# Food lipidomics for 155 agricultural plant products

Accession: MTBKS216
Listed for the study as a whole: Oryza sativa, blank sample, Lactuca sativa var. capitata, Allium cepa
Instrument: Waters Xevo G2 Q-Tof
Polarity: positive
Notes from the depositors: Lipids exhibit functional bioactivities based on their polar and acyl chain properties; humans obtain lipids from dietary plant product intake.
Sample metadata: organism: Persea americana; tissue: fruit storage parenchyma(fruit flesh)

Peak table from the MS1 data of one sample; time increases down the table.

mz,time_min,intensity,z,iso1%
247.240,3.02,7.3e2,-,-
118.087,3.02,6.6e2,-,-
353.266,3.02,4.7e2,-,-
666.488,3.05,3.7e3,1,46
425.342,3.05,9.7e2,-,-
740.565,3.05,9.7e2,-,-
332.301,3.05,8.8e2,-,-
289.245,3.05,7.0e2,-,-
426.366,3.05,4.6e2,-,-
528.420,3.05,4.1e2,-,-
116.107,3.05,3.7e2,-,-
666.496,3.06,3.7e3,1,46
424.342,3.06,1.4e3,-,-
764.552,3.06,1.1e3,-,-
431.316,3.06,1.1e3,-,-
139.046,3.06,7.3e2,-,-
669.519,3.06,3.5e2,-,-
137.135,3.08,5.8e2,-,-
123.119,3.08,4.1e2,-,-
601.422,3.11,3.2e3,-,-
404.288,3.11,2.4e3,-,-
311.255,3.11,1.5e3,-,-
181.125,3.11,8.2e2,-,-
361.267,3.11,7.3e2,-,-
341.301,3.11,7.2e2,-,-
413.264,3.14,2.2e3,-,-
449.336,3.16,2.4e3,-,-
445.122,3.16,1.7e3,-,-
522.199,3.16,1.4e3,-,-
800.600,3.16,1.3e3,-,-
584.418,3.16,1.1e3,-,-
664.468,3.16,5.2e2,-,-
414.272,3.16,4.1e2,-,-
585.430,3.20,2.7e3,-,-
167.035,3.20,2.3e3,-,-
261.152,3.20,1.3e3,-,-
319.262,3.20,1.2e3,-,-
371.104,3.20,6.3e2,-,-
671.449,3.20,3.9e2,-,-
793.537,3.20,3.1e2,-,-
